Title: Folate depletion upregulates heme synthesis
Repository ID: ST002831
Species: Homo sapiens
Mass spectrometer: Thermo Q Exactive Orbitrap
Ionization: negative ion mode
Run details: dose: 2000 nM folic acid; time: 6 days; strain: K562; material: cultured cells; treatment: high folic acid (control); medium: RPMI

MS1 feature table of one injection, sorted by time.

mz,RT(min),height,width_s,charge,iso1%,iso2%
254.030,3.39,8.0e5,15,1,15,-
126.020,3.39,4.5e5,22,-,-,-
345.064,3.39,4.2e5,14,1,19,-
141.030,3.39,2.9e5,19,-,-,-
497.057,3.39,2.6e5,22,-,-,-
416.084,3.39,1.6e5,15,-,-,-
382.046,3.39,1.6e5,9,-,-,-
545.077,3.39,1.5e5,25,-,-,-
173.057,3.39,1.5e5,17,-,-,-
243.062,3.39,1.5e5,60,-,-,-
165.067,3.39,1.3e5,9,-,-,-
183.077,3.39,1.3e5,24,-,-,-
155.046,3.39,1.2e5,26,-,-,-
231.014,3.39,1.0e5,31,-,-,-
331.067,3.39,1.0e5,17,-,-,-
154.998,3.39,1.0e5,19,-,-,-
122.025,3.39,9.3e4,22,-,-,-
435.095,3.39,8.2e4,6,-,-,-
230.067,3.43,7.2e5,16,1,13,-
107.061,3.43,5.5e5,13,-,-,-
235.046,3.43,5.4e5,10,-,-,-
383.043,3.43,5.4e5,10,1,17,-
72.993,3.43,4.5e5,15,-,-,-
319.067,3.43,3.4e5,19,-,-,-
259.057,3.43,3.0e5,13,-,-,-
87.009,3.43,2.7e5,24,-,-,-
513.052,3.43,2.6e5,16,1,31,-
285.042,3.43,2.4e5,9,-,-,-
187.094,3.43,2.2e5,11,-,-,-
154.051,3.43,1.6e5,56,-,-,-
145.051,3.43,1.5e5,26,-,-,-
166.014,3.43,1.3e5,22,-,-,-
246.062,3.43,1.3e5,35,-,-,-
125.024,3.43,1.3e5,32,-,-,-
397.040,3.43,9.5e4,9,-,-,-
253.019,3.43,8.4e4,13,-,-,-
307.084,3.45,5.7e5,13,1,23,-
241.035,3.46,7.9e5,15,1,12,-
274.057,3.46,7.0e5,26,-,-,-
115.004,3.46,5.5e5,13,-,-,-
351.057,3.46,2.9e5,18,-,-,-
201.051,3.46,2.3e5,17,-,-,-
73.029,3.46,1.9e5,41,-,-,-
91.029,3.46,1.8e5,13,-,-,-
105.046,3.46,1.8e5,11,-,-,-
230.030,3.46,1.7e5,16,-,-,-
169.062,3.46,1.5e5,22,-,-,-
283.093,3.46,1.5e5,13,-,-,-
259.064,3.46,1.4e5,16,-,-,-
306.088,3.46,1.2e5,11,-,-,-
343.078,3.46,1.2e5,16,-,-,-
265.035,3.46,1.0e5,20,-,-,-
341.116,3.46,9.5e4,11,-,-,-
248.077,3.46,9.2e4,11,-,-,-
319.031,3.46,8.4e4,15,-,-,-
203.020,3.50,8.6e5,22,1,11,-
182.046,3.50,7.0e5,17,-,-,-
373.041,3.50,6.1e5,15,1,16,-
110.025,3.50,4.5e5,15,-,-,-
399.057,3.50,4.2e5,17,1,18,-
206.067,3.50,3.2e5,22,-,-,-
267.062,3.50,3.1e5,28,-,-,-
237.040,3.50,3.1e5,15,-,-,-
242.030,3.50,2.8e5,24,-,-,-
146.046,3.50,2.7e5,15,-,-,-
308.041,3.50,2.4e5,10,-,-,-
93.046,3.50,2.3e5,15,-,-,-
136.004,3.50,2.3e5,13,-,-,-
417.085,3.50,2.2e5,11,-,-,-
170.009,3.50,2.0e5,24,-,-,-
169.025,3.50,2.0e5,15,-,-,-
251.067,3.50,1.8e5,14,-,-,-
269.030,3.50,1.7e5,16,-,-,-
223.044,3.50,1.6e5,17,-,-,-
175.044,3.50,1.6e5,30,-,-,-
339.047,3.50,1.5e5,16,-,-,-
234.002,3.50,1.5e5,13,-,-,-
320.062,3.50,1.4e5,23,-,-,-
191.020,3.50,1.4e5,24,-,-,-
227.020,3.50,1.4e5,17,-,-,-
291.072,3.50,1.3e5,15,-,-,-
135.945,3.50,1.3e5,56,-,-,-
169.098,3.50,1.2e5,52,-,-,-
74.025,3.50,1.2e5,11,-,-,-
325.057,3.50,1.2e5,22,-,-,-
113.036,3.50,1.1e5,13,-,-,-
209.009,3.50,1.1e5,11,-,-,-
345.083,3.50,1.1e5,13,-,-,-
310.068,3.50,1.0e5,22,-,-,-
388.052,3.50,8.6e4,9,-,-,-
380.110,3.50,7.9e4,6,-,-,-
98.025,3.53,1.9e5,32,-,-,-
407.099,3.53,1.2e5,12,-,-,-
380.080,3.53,8.8e4,9,-,-,-
271.046,3.57,5.4e5,14,-,-,-
408.095,3.57,4.3e5,11,1,21,-
150.056,3.57,2.5e5,13,-,-,-
321.046,3.57,2.2e5,24,-,-,-
189.040,3.57,2.1e5,22,-,-,-
341.052,3.57,2.0e5,16,-,-,-
